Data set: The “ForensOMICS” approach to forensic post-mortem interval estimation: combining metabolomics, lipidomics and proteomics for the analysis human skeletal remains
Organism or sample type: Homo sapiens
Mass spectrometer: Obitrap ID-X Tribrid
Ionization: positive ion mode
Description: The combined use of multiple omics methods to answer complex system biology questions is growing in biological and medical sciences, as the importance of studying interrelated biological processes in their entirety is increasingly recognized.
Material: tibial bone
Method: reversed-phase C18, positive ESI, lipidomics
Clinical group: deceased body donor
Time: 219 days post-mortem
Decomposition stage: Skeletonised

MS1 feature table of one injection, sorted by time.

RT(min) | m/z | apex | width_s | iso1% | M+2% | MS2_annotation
9.95 | 777.543 | 1.4e6 | 12 | - | - |
9.95 | 615.486 | 1.4e6 | 6 | - | - |
9.95 | 584.472 | 1.1e6 | 16 | - | - |
9.95 | 800.057 | 1.1e6 | 5 | - | - |
9.95 | 792.562 | 9.7e5 | 11 | - | - |
9.95 | 834.613 | 9.2e5 | 16 | - | - |
9.95 | 548.392 | 8.4e5 | 6 | - | - |
10.02 | 728.675 | 2.7e6 | 4 | 47 | 12 |
10.06 | 560.518 | 2.7e6 | 5 | 42 | 9 |
10.07 | 741.638 | 1.0e6 | 8 | 47 | - | C48H85O5+
10.07 | 647.482 | 1.3e6 | 2 | 50 | - |
10.11 | 506.472 | 8.9e5 | 5 | 37 | - |
10.12 | 624.628 | 1.1e6 | 5 | 48 | 14 | Cer 40:0;O2, C40H81NO3 [M+H]+
10.15 | 668.654 | 8.9e6 | 3 | 48 | 11 |
10.15 | 662.644 | 1.8e6 | 4 | 47 | 14 |
10.20 | 698.665 | 2.0e6 | 5 | 46 | 12 |
10.20 | 618.617 | 1.4e6 | 5 | 42 | 14 | C41H80NO2+
10.20 | 666.639 | 1.4e6 | 5 | 53 | - | C42H84NO4+
10.20 | 658.610 | 1.1e6 | 5 | 41 | - | C41H81NNaO3+
10.21 | 636.628 | 5.1e6 | 5 | 44 | 11 | Cer 41:1;O2, C41H81NO3 [M+H]+
10.23 | 980.276 | 1.7e6 | 4 | 91 | 84 |
10.23 | 650.644 | 1.5e6 | 5 | 47 | 9 | C42H84NO3+
10.26 | 624.628 | 2.0e6 | 6 | 41 | 9 | Cer 40:0;O2, C40H81NO3 [M+H]+
10.31 | 562.534 | 1.0e7 | 5 | 43 | 9 |
10.39 | 936.800 | 1.0e6 | 6 | 65 | 24 |
10.39 | 714.732 | 9.4e5 | 5 | 46 | 18 |
10.39 | 691.656 | 8.5e5 | 5 | 49 | - |
10.41 | 676.659 | 1.3e6 | 5 | 54 | 14 |
10.44 | 744.653 | 5.6e6 | 6 | 52 | 14 |
10.44 | 721.577 | 1.1e6 | 5 | 50 | 12 |
10.45 | 699.595 | 7.9e6 | 5 | 49 | 12 |
10.45 | 712.681 | 2.0e6 | 5 | 47 | 13 |
10.45 | 808.737 | 9.6e5 | 5 | 52 | 17 |
10.46 | 650.644 | 1.3e7 | 5 | 47 | 12 | Cer 42:1;O2, C42H83NO3 [M+H]+
10.46 | 632.633 | 3.4e6 | 5 | 50 | - | C42H83NO3 [M+H-H2O]+
10.46 | 672.626 | 1.8e6 | 5 | 53 | 12 | C42H83NNaO3+
10.53 | 710.643 | 1.5e7 | 6 | 51 | 13 |
10.53 | 367.336 | 3.7e6 | 6 | 28 | - |
10.53 | 369.352 | 3.2e6 | 6 | 35 | 3 |
10.53 | 687.568 | 2.9e6 | 5 | 51 | 9 |
10.53 | 647.575 | 2.2e6 | 6 | 43 | 15 |
10.53 | 664.602 | 1.1e6 | 5 | 59 | 10 | CE 18:3, C45H74O2 [M+NH4]+
10.53 | 638.644 | 1.1e6 | 4 | 39 | - | C41H83NO3 [M+H]+
10.54 | 813.657 | 1.9e6 | 4 | 36 | - |
10.54 | 1055.295 | 1.6e6 | 5 | 104 | 56 |
10.54 | 1054.295 | 1.5e6 | 5 | - | - |
10.62 | 708.628 | 3.9e6 | 6 | 50 | - |
10.62 | 663.570 | 2.0e6 | 6 | 52 | 13 |
10.65 | 652.659 | 2.6e6 | 4 | 53 | 12 | Cer 42:0;O2, C42H85NO3 [M+H]+
10.66 | 812.654 | 8.0e6 | 5 | 61 | 17 |
10.68 | 840.684 | 5.9e6 | 5 | 62 | 20 |
10.68 | 696.685 | 1.1e6 | 5 | 45 | 12 |
10.72 | 664.659 | 1.2e6 | 6 | 48 | - | Cer 43:1;O2, C43H85NO3 [M+H]+
10.73 | 890.760 | 8.8e5 | 6 | 76 | - |
10.74 | 688.638 | 9.9e5 | 5 | 56 | 17 |
10.79 | 652.660 | 1.6e6 | 5 | 44 | 11 | Cer 42:0;O2, C42H85NO3 [M+H]+
10.82 | 874.763 | 2.6e6 | 6 | 62 | 21 |
10.83 | 1129.314 | 1.4e6 | 6 | 102 | 58 |
10.83 | 1128.314 | 1.2e6 | 6 | - | - |
10.89 | 920.824 | 1.1e6 | 13 | 53 | 18 |
10.89 | 892.793 | 1.0e6 | 14 | - | - |
10.95 | 918.810 | 1.5e6 | 11 | 61 | - |
10.95 | 890.778 | 8.4e5 | 14 | 51 | - | C55H100O7 [M+NH4]+
11.02 | 778.670 | 1.3e6 | 5 | 52 | 15 |
11.02 | 750.638 | 1.3e6 | 5 | 56 | 15 |
11.19 | 756.700 | 9.3e5 | 6 | 55 | 18 |
11.19 | 839.700 | 1.3e6 | 6 | 60 | 20 |
11.20 | 784.732 | 4.0e6 | 6 | 56 | 18 |
11.23 | 920.806 | 1.3e6 | 8 | 64 | 18 |
11.24 | 857.736 | 1.1e6 | 9 | 69 | 19 |
11.24 | 710.644 | 1.0e6 | 5 | 53 | 23 |
11.36 | 709.514 | 8.5e5 | 3 | 24 | - |
11.38 | 829.706 | 5.9e6 | 4 | 58 | 18 |
11.38 | 892.774 | 2.9e6 | 4 | 63 | 19 |
11.38 | 827.701 | 2.0e6 | 5 | 59 | - |
11.39 | 853.716 | 9.1e5 | 7 | 73 | 23 |
11.41 | 908.747 | 3.3e6 | 6 | 64 | 22 |
11.42 | 880.716 | 5.8e6 | 5 | 68 | 23 |
11.46 | 920.822 | 1.3e6 | 6 | 62 | 19 |
11.46 | 760.680 | 1.3e6 | 10 | - | - |
11.46 | 792.707 | 1.3e6 | 11 | 65 | - | C49H94NO6+
11.46 | 892.790 | 1.0e6 | 4 | 60 | - |
11.46 | 766.691 | 1.0e6 | 6 | 56 | - | TG 44:1, C47H88O6 [M+NH4]+
11.46 | 820.736 | 9.8e5 | 11 | 58 | - |
11.46 | 794.720 | 9.1e5 | 7 | 50 | - |
11.50 | 818.722 | 1.1e6 | 11 | - | - |
11.53 | 719.575 | 1.0e6 | 5 | 63 | 19 |
11.56 | 844.733 | 1.1e6 | 8 | 50 | - | TG 50:4, C53H94O6 [M+NH4]+
11.58 | 843.720 | 1.2e6 | 6 | - | - |
11.59 | 780.706 | 8.5e5 | 10 | 59 | - | TG 45:1, C48H90O6 [M+NH4]+
11.63 | 896.768 | 2.3e6 | 6 | 70 | - | TG 54:6, C57H98O6 [M+NH4]+
11.63 | 924.798 | 1.4e6 | 6 | 72 | 28 |
11.63 | 870.752 | 9.2e5 | 10 | 71 | - | TG 52:5, C55H96O6 [M+NH4]+
11.74 | 806.722 | 1.0e6 | 18 | - | - | TG 47:2, C50H92O6 [M+NH4]+
11.75 | 700.626 | 9.2e5 | 10 | - | - |
11.78 | 882.731 | 9.6e5 | 4 | 62 | 21 |
11.83 | 618.596 | 1.4e6 | 5 | 41 | 13 |
11.89 | 785.622 | 1.7e6 | 5 | 56 | 18 |
11.89 | 782.722 | 1.4e6 | 4 | 53 | 16 | TG 45:0, C48H92O6 [M+NH4]+
11.89 | 855.731 | 1.2e6 | 6 | 64 | 19 |
11.89 | 810.752 | 8.8e5 | 6 | 58 | 24 |
11.92 | 852.793 | 1.4e6 | 7 | 67 | 21 |
11.92 | 794.722 | 3.6e6 | 5 | 56 | - |
11.92 | 822.750 | 2.8e6 | 5 | 48 | - |
11.92 | 768.706 | 1.1e6 | 5 | 62 | - |
11.95 | 820.737 | 5.7e6 | 9 | 55 | - | TG 48:2, C51H94O6 [M+NH4]+
11.95 | 848.766 | 3.7e6 | 9 | 54 | - |
12.01 | 846.753 | 5.2e6 | 10 | 59 | - | TG 50:3, C53H96O6 [M+NH4]+
12.02 | 872.768 | 8.4e6 | 8 | 58 | - |
12.02 | 900.797 | 5.2e6 | 7 | 54 | 20 |
12.02 | 877.723 | 1.1e6 | 7 | 46 | 17 |
12.06 | 898.784 | 7.4e6 | 7 | 65 | - | TG 54:5, C57H100O6 [M+NH4]+
12.06 | 926.814 | 3.7e6 | 7 | 63 | 22 |
12.06 | 903.739 | 9.0e5 | 6 | 67 | 22 |
12.07 | 837.770 | 9.3e5 | 10 | 34 | - |
12.10 | 808.737 | 2.7e6 | 8 | 55 | - |
12.10 | 836.766 | 1.8e6 | 11 | - | - |
12.20 | 834.753 | 2.5e6 | 15 | 55 | - | TG 49:2, C52H96O6 [M+NH4]+
12.21 | 860.768 | 2.0e6 | 9 | 59 | - | TG 51:3, C54H98O6 [M+NH4]+
12.21 | 862.782 | 1.7e6 | 15 | 53 | - |
12.21 | 888.798 | 8.4e5 | 12 | 78 | - |
12.25 | 804.664 | 1.9e6 | 5 | 58 | 18 |
12.32 | 898.784 | 1.4e6 | 6 | 62 | - |
12.32 | 924.800 | 1.1e6 | 7 | - | - | C59H102O6 [M+NH4]+
12.35 | 875.746 | 1.7e7 | 5 | 62 | 19 |
12.35 | 897.728 | 1.2e6 | 5 | 49 | 18 |
12.35 | 920.802 | 1.1e6 | 5 | 75 | 22 |
12.35 | 925.803 | 8.3e5 | 7 | - | - |
12.36 | 810.753 | 1.6e6 | 5 | 54 | 19 |
12.36 | 429.373 | 1.2e6 | 5 | 35 | - | C29H49O2+
12.42 | 827.708 | 1.1e6 | 5 | 67 | 18 |
12.42 | 848.768 | 2.6e7 | 7 | 61 | - | TG 50:2, C53H98O6 [M+NH4]+
12.42 | 822.753 | 1.4e7 | 5 | 59 | 27 | TG 48:1, C51H96O6 [M+NH4]+
12.42 | 876.796 | 1.4e7 | 7 | 52 | 16 |
12.42 | 796.737 | 3.9e6 | 5 | 61 | 18 | TG 46:0, C49H94O6 [M+NH4]+
12.42 | 853.723 | 2.0e6 | 7 | 60 | 17 | C53H98O6 [M+Na]+
12.42 | 889.726 | 9.4e5 | 5 | 57 | 27 |
12.47 | 874.784 | 3.1e7 | 6 | 66 | - |
12.47 | 900.799 | 1.9e7 | 5 | 68 | - |
12.47 | 902.813 | 1.4e7 | 7 | 57 | 18 |
12.47 | 928.830 | 7.0e6 | 6 | 62 | 25 |
12.47 | 879.739 | 2.5e6 | 7 | 53 | 20 |
12.48 | 905.754 | 1.4e6 | 7 | 81 | 28 |
12.52 | 1055.898 | 2.1e6 | 5 | 78 | 30 |
12.56 | 836.768 | 4.0e6 | 10 | 57 | - | TG 49:1, C52H98O6 [M+NH4]+
12.56 | 864.797 | 2.4e6 | 11 | 54 | 18 |
12.56 | 892.824 | 9.8e5 | 9 | 52 | 17 |
12.57 | 810.753 | 1.5e6 | 12 | 49 | 16 |
12.60 | 604.581 | 3.1e6 | 6 | 47 | 11 |
12.64 | 862.784 | 5.3e6 | 8 | 58 | - | TG 51:2, C54H100O6 [M+NH4]+
12.64 | 890.813 | 2.4e6 | 9 | 60 | - |
12.68 | 888.799 | 2.5e6 | 10 | 63 | - | TG 53:3, C56H102O6 [M+NH4]+
12.68 | 916.830 | 9.3e5 | 10 | 66 | - |
12.75 | 920.804 | 2.2e6 | 5 | 73 | 27 |
12.76 | 875.747 | 2.2e7 | 6 | 60 | 20 |
12.76 | 429.373 | 1.2e6 | 6 | 32 | - | C29H49O2+
12.77 | 897.729 | 1.6e6 | 6 | 62 | 21 |
12.91 | 876.800 | 7.2e7 | 5 | 61 | 28 | TG 52:2, C55H102O6 [M+NH4]+
12.91 | 902.815 | 3.6e7 | 6 | 67 | - | TG 54:3, C57H104O6 [M+NH4]+
12.91 | 850.784 | 2.9e7 | 5 | 55 | 24 |
12.91 | 904.828 | 2.6e7 | 6 | 53 | 17 |
12.91 | 930.846 | 1.0e7 | 7 | 58 | 22 |
12.91 | 824.769 | 6.7e6 | 5 | 57 | 17 |
12.91 | 881.755 | 5.1e6 | 6 | 58 | 20 | C55H102O6 [M+Na]+
12.91 | 907.770 | 2.4e6 | 8 | 67 | 20 | C57H104O6 [M+Na]+
12.91 | 855.739 | 1.7e6 | 6 | 74 | 25 |
12.91 | 929.831 | 9.2e5 | 7 | - | - |
12.91 | 928.830 | 9.0e5 | 8 | - | - | TG 56:4, C59H106O6 [M+NH4]+
13.05 | 864.800 | 4.1e6 | 11 | 63 | - | TG 51:1, C54H102O6 [M+NH4]+
13.05 | 892.828 | 2.3e6 | 12 | 50 | - |
13.05 | 838.784 | 1.7e6 | 12 | 59 | 16 | TG 49:0, C52H100O6 [M+NH4]+
13.15 | 890.815 | 4.4e6 | 11 | 59 | - | TG 53:2, C56H104O6 [M+NH4]+
13.15 | 918.846 | 1.8e6 | 12 | 66 | - |
13.19 | 960.887 | 8.5e5 | 6 | 78 | 27 |
13.21 | 876.799 | 1.8e6 | 2 | 72 | - |
13.21 | 902.814 | 1.5e6 | 2 | 60 | - |
13.31 | 816.815 | 8.7e5 | 7 | 59 | - |
13.36 | 930.846 | 1.5e6 | 9 | 83 | - |
13.37 | 909.786 | 1.6e6 | 6 | 61 | 15 | C57H106O6 [M+Na]+
13.38 | 878.815 | 2.1e7 | 6 | 60 | 26 | TG 52:1, C55H104O6 [M+NH4]+
13.38 | 904.831 | 2.0e7 | 6 | 64 | - | TG 54:2, C57H106O6 [M+NH4]+
13.38 | 932.861 | 6.7e6 | 6 | 61 | 21 | TG 56:2, C59H110O6 [M+NH4]+
13.38 | 883.770 | 1.6e6 | 6 | 59 | 19 | C55H104O6 [M+Na]+
13.38 | 852.799 | 6.3e6 | 5 | 59 | 18 |
13.38 | 1018.878 | 1.7e6 | 5 | 59 | 25 |
13.50 | 892.831 | 2.3e6 | 10 | 60 | - | TG 53:1, C56H106O6 [M+NH4]+
13.51 | 513.842 | 1.0e6 | 4 | - | - |
13.54 | 876.799 | 3.2e6 | 3 | - | - | C55H102O6 [M+NH4]+
13.54 | 663.453 | 2.7e6 | 2 | 50 | 15 |
13.54 | 902.814 | 1.8e6 | 4 | - | - |
13.54 | 708.511 | 1.7e6 | 6 | 47 | - |
13.62 | 876.798 | 3.8e6 | 3 | 51 | - |
13.62 | 902.813 | 2.4e6 | 2 | 62 | - |
13.62 | 874.783 | 2.2e6 | 2 | - | - | TG 52:3, C55H100O6 [M+NH4]+
13.62 | 904.828 | 1.9e6 | 2 | 58 | - |
13.62 | 848.768 | 1.6e6 | 2 | - | - | C53H102NO6+
13.62 | 900.798 | 1.4e6 | 3 | - | - |
13.62 | 866.815 | 1.3e6 | 12 | 72 | - |
13.62 | 918.847 | 1.0e6 | 10 | - | - | TG 55:2, C58H108O6 [M+NH4]+
13.70 | 875.746 | 5.1e6 | 5 | 57 | 18 |
13.70 | 429.372 | 4.6e6 | 5 | 31 | 5 | C29H49O2+
13.70 | 857.736 | 1.8e6 | 5 | 70 | 18 | C58H97O4+
13.79 | 844.846 | 1.5e6 | 6 | 46 | 18 |
13.79 | 870.862 | 1.0e6 | 7 | 62 | 32 |
13.80 | 932.862 | 1.1e6 | 8 | 68 | - | TG 56:2, C59H110O6 [M+NH4]+
13.80 | 1028.950 | 9.1e5 | 5 | 76 | 34 |
13.81 | 828.721 | 1.5e6 | 5 | 62 | 24 |
13.84 | 906.847 | 4.2e6 | 6 | 65 | - | TG 54:1, C57H108O6 [M+NH4]+
13.84 | 934.876 | 1.4e6 | 7 | 68 | 22 |
13.85 | 880.831 | 3.1e6 | 5 | 65 | 21 | TG 52:0, C55H106O6 [M+NH4]+
13.88 | 429.373 | 2.1e6 | 6 | 30 | 7 | C29H49O2+
13.89 | 875.747 | 2.7e6 | 7 | 58 | 22 |
13.89 | 857.736 | 9.0e5 | 6 | 62 | 21 | C58H97O4+
14.22 | 898.893 | 3.3e6 | 9 | 69 | 24 |
14.22 | 872.877 | 2.7e6 | 6 | 74 | - |
14.22 | 924.909 | 1.4e6 | 10 | 78 | 26 |
14.32 | 908.862 | 1.1e6 | 6 | 46 | 22 |
14.58 | 814.733 | 1.6e6 | 6 | 22 | - |
14.58 | 953.943 | 9.9e5 | 9 | - | - |
14.59 | 812.727 | 7.9e6 | 6 | - | - |
14.62 | 813.730 | 4.9e6 | 6 | - | - |
14.62 | 926.924 | 4.2e6 | 9 | 71 | 23 |
14.62 | 952.940 | 1.2e6 | 7 | - | - |
14.65 | 901.912 | 2.1e6 | 7 | 35 | 7 |
14.68 | 900.909 | 3.5e6 | 7 | - | - |
14.80 | 940.940 | 8.7e5 | 6 | 64 | 25 |
